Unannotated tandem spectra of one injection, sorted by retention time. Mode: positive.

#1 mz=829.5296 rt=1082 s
(829.528) 100

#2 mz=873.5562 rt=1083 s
(808.581) 2
(873.556) 100

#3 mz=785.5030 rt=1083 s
(86.096) 11
(125.000) 10
(184.074) 100
(185.077) 5
(785.502) 48

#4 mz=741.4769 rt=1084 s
(741.477) 100

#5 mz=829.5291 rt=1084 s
(829.529) 100

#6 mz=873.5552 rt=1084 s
(808.585) 1
(873.555) 100

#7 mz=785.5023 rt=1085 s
(86.096) 11
(125.000) 11
(184.074) 100
(185.077) 5
(785.502) 46

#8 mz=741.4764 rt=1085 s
(741.476) 100

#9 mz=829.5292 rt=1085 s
(829.528) 100

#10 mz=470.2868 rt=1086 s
(470.285) 100

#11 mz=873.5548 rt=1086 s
(808.584) 3
(873.555) 100

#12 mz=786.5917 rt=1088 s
(86.096) 14
(125.000) 14
(184.074) 100
(185.077) 6
(786.602) 5

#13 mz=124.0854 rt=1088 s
(83.061) 5
(122.097) 14
(124.087) 100

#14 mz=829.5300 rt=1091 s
(829.528) 100

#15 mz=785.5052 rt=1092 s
(86.096) 14
(125.000) 13
(184.074) 100
(185.077) 5
(785.502) 27

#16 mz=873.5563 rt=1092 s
(808.585) 4
(873.555) 100

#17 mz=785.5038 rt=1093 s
(86.096) 15
(125.000) 14
(184.074) 100
(185.077) 5
(785.502) 30

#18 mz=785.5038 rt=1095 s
(86.096) 15
(125.000) 13
(184.073) 100
(185.076) 6
(785.500) 27

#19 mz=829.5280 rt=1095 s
(829.528) 100

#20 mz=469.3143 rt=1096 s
(467.290) 16
(467.792) 9
(469.314) 100

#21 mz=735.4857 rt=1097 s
(305.247) 5
(665.456) 4
(735.486) 100

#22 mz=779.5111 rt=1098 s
(305.249) 5
(779.513) 100

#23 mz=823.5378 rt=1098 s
(184.074) 5
(823.537) 100

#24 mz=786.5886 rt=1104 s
(86.096) 13
(124.999) 13
(184.073) 100
(185.076) 5
(786.597) 5

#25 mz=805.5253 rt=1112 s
(86.096) 4
(146.982) 4
(625.514) 7
(749.506) 14
(805.526) 100

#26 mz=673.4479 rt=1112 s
(67.054) 3
(533.455) 27
(534.458) 8
(673.448) 100

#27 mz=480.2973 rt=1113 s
(281.247) 4
(480.297) 100

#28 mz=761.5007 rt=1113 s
(184.074) 2
(761.500) 100

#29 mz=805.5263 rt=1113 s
(86.095) 2
(146.982) 4
(625.516) 5
(749.506) 8
(750.510) 2
(805.527) 100

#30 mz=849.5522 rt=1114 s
(849.553) 100

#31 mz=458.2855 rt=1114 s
(281.247) 4
(458.284) 100

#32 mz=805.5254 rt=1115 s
(86.096) 4
(146.981) 4
(625.518) 5
(749.506) 8
(805.528) 100

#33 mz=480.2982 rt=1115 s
(281.248) 4
(480.297) 100

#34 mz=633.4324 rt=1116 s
(226.950) 5
(633.431) 100

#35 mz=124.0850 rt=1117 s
(83.060) 7
(106.065) 3
(122.096) 16
(124.087) 100

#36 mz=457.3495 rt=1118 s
(457.349) 100

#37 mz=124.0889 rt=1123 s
(83.060) 5
(122.096) 15
(124.087) 100

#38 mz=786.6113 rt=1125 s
(86.096) 14
(125.000) 12
(184.073) 100
(185.077) 6

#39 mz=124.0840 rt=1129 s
(83.060) 6
(122.096) 17
(124.086) 100

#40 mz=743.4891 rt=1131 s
(743.490) 100

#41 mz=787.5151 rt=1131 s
(86.096) 12
(125.000) 11
(184.073) 100
(185.077) 6
(787.515) 53

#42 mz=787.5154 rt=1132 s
(86.096) 12
(125.000) 12
(184.073) 100
(185.077) 6
(787.515) 85

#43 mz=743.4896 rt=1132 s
(743.490) 100

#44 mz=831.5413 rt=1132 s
(551.302) 1
(831.542) 100

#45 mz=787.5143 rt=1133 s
(86.096) 5
(125.000) 4
(184.073) 35
(185.077) 2
(787.515) 100

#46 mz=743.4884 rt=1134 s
(743.489) 100

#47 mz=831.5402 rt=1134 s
(551.302) 1
(831.541) 100

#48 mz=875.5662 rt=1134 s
(595.327) 1
(667.348) 1
(875.567) 100

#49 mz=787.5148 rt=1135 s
(86.096) 3
(124.999) 3
(184.073) 24
(185.077) 2
(507.276) 1
(787.516) 100

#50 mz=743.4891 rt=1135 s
(743.490) 100
(743.869) 1

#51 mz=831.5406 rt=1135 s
(551.303) 1
(831.542) 100

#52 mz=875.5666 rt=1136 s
(595.328) 1
(875.568) 100

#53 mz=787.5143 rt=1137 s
(86.096) 4
(125.000) 3
(184.073) 28
(185.076) 2
(507.276) 1
(787.516) 100

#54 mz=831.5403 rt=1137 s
(551.303) 1
(831.541) 100

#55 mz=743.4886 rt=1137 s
(743.490) 100

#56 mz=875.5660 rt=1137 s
(595.329) 1
(667.349) 1
(875.568) 100

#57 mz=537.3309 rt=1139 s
(307.263) 3
(537.331) 100

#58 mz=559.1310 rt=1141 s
(559.130) 58
(559.345) 100

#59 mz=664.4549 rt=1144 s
(663.464) 8
(664.455) 100

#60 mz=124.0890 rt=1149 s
(83.061) 6
(122.096) 15
(124.087) 100

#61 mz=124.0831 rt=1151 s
(83.060) 5
(106.066) 2
(122.096) 21
(124.087) 100

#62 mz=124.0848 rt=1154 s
(79.053) 2
(83.060) 6
(122.096) 19
(124.087) 100

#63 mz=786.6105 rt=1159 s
(86.096) 14
(125.000) 12
(184.073) 100
(185.077) 5
(786.600) 5

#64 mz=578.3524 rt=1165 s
(301.211) 19
(576.415) 4
(578.352) 100

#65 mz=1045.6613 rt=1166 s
(1045.661) 100

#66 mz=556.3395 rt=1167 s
(301.210) 6
(556.339) 100

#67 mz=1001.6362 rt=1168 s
(1001.636) 100

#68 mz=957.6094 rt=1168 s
(955.593) 4
(957.610) 100

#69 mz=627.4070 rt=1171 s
(625.391) 4
(627.406) 100

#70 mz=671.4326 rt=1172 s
(311.258) 4
(533.455) 11
(671.433) 100

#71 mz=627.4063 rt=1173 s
(327.227) 8
(627.407) 100

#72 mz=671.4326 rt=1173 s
(311.259) 3
(533.456) 14
(671.433) 100

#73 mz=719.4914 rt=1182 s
(463.251) 1
(719.491) 100

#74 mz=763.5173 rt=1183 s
(507.277) 1
(763.517) 100

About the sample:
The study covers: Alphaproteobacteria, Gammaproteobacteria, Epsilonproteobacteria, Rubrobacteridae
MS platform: maXis
Method: C18 reversed phase, positive ESI, maXis QToF
Material: bacterial cells
Extract: acetone extract of biomass
Study: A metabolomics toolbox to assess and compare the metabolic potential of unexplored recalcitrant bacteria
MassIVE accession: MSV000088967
